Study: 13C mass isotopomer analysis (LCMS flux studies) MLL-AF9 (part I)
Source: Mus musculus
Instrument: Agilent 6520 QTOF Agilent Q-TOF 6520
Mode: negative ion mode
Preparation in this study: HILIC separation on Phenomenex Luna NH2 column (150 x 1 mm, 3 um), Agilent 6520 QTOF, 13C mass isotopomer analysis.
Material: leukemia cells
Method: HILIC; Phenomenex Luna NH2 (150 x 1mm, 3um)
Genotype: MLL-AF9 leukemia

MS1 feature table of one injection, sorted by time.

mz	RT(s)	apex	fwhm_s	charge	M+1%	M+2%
345.088	461	2.5e3	5	-	-	-
675.460	461	2.1e3	41	-	-	-
822.546	461	1.7e3	87	1	42	-
198.952	461	1.6e3	13	-	-	-
210.933	461	1.4e3	11	-	-	-
218.103	461	1.4e3	7	-	-	-
249.033	462	5.4e3	6	-	-	-
806.526	462	4.5e3	8	-	-	-
215.035	462	2.8e3	11	-	-	-
718.459	462	2.1e3	24	-	-	-
368.245	462	1.9e3	36	-	-	-
831.575	462	1.8e3	83	-	-	-
286.928	462	1.5e3	11	-	-	-
269.979	462	1.3e3	14	-	-	-
515.276	462	1.2e3	36	-	-	-
298.990	463	4.6e3	9	-	-	-
274.051	463	2.0e3	50	-	-	-
235.039	463	1.9e3	8	-	-	-
226.968	463	1.3e3	11	-	-	-
270.976	464	5.4e3	12	1	24	-
808.519	464	3.8e3	32	-	-	-
251.102	464	3.8e3	16	-	-	-
173.092	464	2.6e3	8	-	-	-
767.534	464	2.6e3	11	-	-	-
873.564	464	2.3e3	36	1	60	33
130.991	464	1.7e3	76	-	-	-
982.570	464	1.6e3	23	-	-	-
584.516	464	1.6e3	58	-	-	-
812.522	464	1.5e3	23	-	-	-
277.075	464	1.2e3	13	-	-	-
959.568	465	4.3e3	17	1	56	40
933.555	465	3.6e3	21	1	60	39
309.082	465	2.5e3	34	1	28	-
503.167	465	1.7e3	17	-	-	-
703.534	465	1.3e3	31	-	-	-
218.097	465	1.3e3	10	-	-	-
634.522	466	5.7e3	11	1	54	40
216.067	466	4.1e3	33	-	-	-
217.117	466	3.9e3	21	-	-	-
581.147	466	2.3e3	16	1	43	-
705.992	466	2.3e3	7	-	-	-
278.113	466	2.2e3	31	-	-	-
198.990	466	2.0e3	10	-	-	-
215.068	466	1.6e3	5	-	-	-
392.118	466	1.6e3	16	-	-	-
633.523	466	1.3e3	18	-	-	-
582.147	466	1.3e3	31	-	-	-
371.193	466	1.3e3	10	-	-	-
958.569	466	1.2e3	20	-	-	-
868.597	467	1.3e3	90	-	-	-
536.503	469	4.5e3	42	-	-	-
582.510	469	2.9e3	80	-	-	-
790.560	470	2.0e3	23	1	58	-
114.023	471	1.6e3	22	-	-	-
133.052	471	1.3e3	62	-	-	-
359.115	471	1.2e3	45	-	-	-
852.608	472	3.3e3	60	-	-	-
599.236	472	2.5e3	44	-	-	-
497.190	472	1.9e3	12	-	-	-
777.571	473	5.0e3	113	-	-	-
89.024	473	2.4e3	25	-	-	-
117.026	473	1.6e3	28	-	-	-
600.229	473	1.4e3	9	-	-	-
150.997	473	1.4e3	9	-	-	-
827.596	474	3.4e3	58	-	-	-
537.506	474	1.7e3	46	-	-	-
193.052	474	1.3e3	15	-	-	-
628.542	475	4.3e3	23	1	39	-
405.071	477	1.2e3	30	-	-	-
495.186	478	4.4e3	27	-	-	-
224.019	478	1.9e3	16	-	-	-
856.604	478	1.8e3	25	1	57	-
293.031	478	1.2e3	16	-	-	-
115.020	479	5.8e3	25	-	-	-
830.573	479	3.8e3	90	-	-	-
832.591	479	1.7e3	28	-	-	-
497.194	479	1.7e3	21	-	-	-
600.236	479	1.3e3	12	1	59	-
872.590	479	1.3e3	17	-	-	-
148.990	480	3.6e3	28	-	-	-
300.993	480	2.2e3	14	-	-	-
442.216	480	1.6e3	7	-	-	-
496.188	481	1.9e3	24	-	-	-
201.037	481	1.3e3	23	-	-	-
225.022	482	1.8e3	20	-	-	-
222.013	483	3.4e3	29	-	-	-
186.109	483	3.2e3	22	-	-	-
767.545	483	1.8e3	86	-	-	-
807.568	484	1.6e3	7	-	-	-
581.144	484	1.4e3	17	-	-	-
215.032	484	1.4e3	20	-	-	-
217.067	484	1.2e3	8	-	-	-
705.989	485	3.6e3	5	-	-	-
74.024	485	2.6e3	38	-	-	-
896.016	485	2.3e3	6	-	-	-
853.610	487	1.9e3	56	-	-	-
288.985	488	2.2e3	29	-	-	-
795.537	489	1.5e3	50	-	-	-
401.051	489	1.5e3	58	-	-	-
192.996	489	1.4e3	30	-	-	-
796.542	490	1.3e3	12	-	-	-
171.034	490	1.2e3	10	-	-	-
181.046	491	1.5e3	14	-	-	-
280.982	491	1.3e3	94	-	-	-
244.129	492	1.7e3	43	-	-	-
583.512	493	1.6e3	66	-	-	-
808.528	494	2.4e3	73	-	-	-
790.565	496	1.6e3	80	-	-	-
271.099	497	2.6e3	88	-	-	-
580.078	497	1.2e3	29	-	-	-
599.499	498	4.9e3	75	1	57	-
215.037	498	1.4e3	6	-	-	-
171.040	498	1.2e3	22	-	-	-
203.100	499	1.9e3	9	-	-	-
679.460	499	1.3e3	20	-	-	-
650.460	500	1.7e3	30	-	-	-
733.485	501	4.0e3	109	-	-	-
762.531	501	2.0e3	12	-	-	-
289.057	501	2.0e3	84	-	-	-
212.025	501	1.7e3	10	-	-	-
331.104	502	1.2e3	14	-	-	-
734.497	503	1.4e3	106	-	-	-
345.086	504	2.2e3	9	-	-	-
326.034	504	1.7e3	17	-	-	-
840.410	504	1.2e3	5	-	-	-
172.060	505	2.5e3	32	-	-	-
789.602	505	1.5e3	75	-	-	-
249.975	505	1.3e3	128	-	-	-
466.156	506	1.5e3	11	-	-	-
199.169	506	1.3e3	9	-	-	-
227.064	507	2.0e3	8	-	-	-
272.121	507	1.4e3	18	-	-	-
322.077	508	1.3e3	20	-	-	-
160.060	509	1.9e3	49	-	-	-
762.544	509	1.7e3	16	-	-	-
598.505	510	3.4e3	78	-	-	-
126.018	510	1.7e3	23	-	-	-
896.014	510	1.6e3	7	-	-	-
302.054	510	1.5e3	30	-	-	-
829.281	510	1.5e3	23	-	-	-
503.098	510	1.4e3	20	-	-	-
260.978	510	1.3e3	41	-	-	-
144.030	511	1.2e3	43	-	-	-
728.553	512	2.4e3	106	-	-	-
582.257	512	1.5e3	20	1	42	54
515.277	513	1.2e3	44	-	-	-
152.994	514	1.4e3	25	-	-	-
364.150	514	1.3e3	45	-	-	-
129.089	515	2.2e3	27	-	-	-
546.279	515	1.4e3	22	-	-	-
840.424	515	1.3e3	4	-	-	-
729.558	515	1.2e3	111	1	41	-
437.266	516	3.9e3	16	1	24	-
219.105	516	3.1e3	43	-	-	-
629.277	516	1.3e3	44	-	-	-
203.099	517	2.7e3	34	-	-	-
544.267	517	1.3e3	19	-	-	-
600.234	517	1.3e3	66	-	-	-
193.053	517	1.2e3	40	-	-	-
212.022	518	4.0e3	35	-	-	-
872.580	518	1.3e3	97	-	-	-
199.069	518	1.2e3	14	-	-	-
784.512	519	4.4e3	142	-	-	-
227.201	519	1.6e3	99	-	-	-
204.023	519	1.3e3	36	-	-	-
227.065	520	2.5e3	24	-	-	-
371.072	520	1.7e3	29	-	-	-
296.084	520	1.3e3	29	-	-	-
313.112	521	5.1e3	26	-	-	-
510.317	521	2.8e3	17	1	31	-
781.550	523	5.2e3	138	-	-	-
889.618	523	4.2e3	92	-	-	-
522.282	523	3.1e3	21	1	32	-
130.045	523	2.3e3	37	-	-	-
871.576	525	1.8e3	129	-	-	-
943.509	526	2.2e3	108	-	-	-
345.087	526	1.8e3	11	-	-	-
538.314	526	1.8e3	17	1	35	-
520.265	531	2.7e3	17	-	-	-
254.080	531	1.3e3	33	-	-	-
838.530	533	3.9e3	31	-	-	-
711.319	534	2.1e3	58	-	-	-
890.624	534	1.7e3	89	-	-	-
174.086	534	1.6e3	27	-	-	-
389.305	534	1.3e3	52	-	-	-
215.032	535	1.5e3	43	-	-	-
945.510	535	1.4e3	107	-	-	-
466.150	535	1.4e3	15	-	-	-
822.559	535	1.3e3	30	-	-	-
365.135	536	5.0e3	30	-	-	-
465.153	536	3.5e3	14	-	-	-
807.562	536	2.3e3	138	-	-	-
599.232	536	2.0e3	90	-	-	-
956.975	536	1.6e3	144	-	-	-
326.037	536	1.5e3	28	-	-	-
944.513	537	1.3e3	95	-	-	-
819.567	537	1.3e3	39	-	-	-
199.168	537	1.2e3	20	-	-	-
579.078	538	3.0e3	17	1	34	-
497.271	538	2.2e3	15	-	-	-
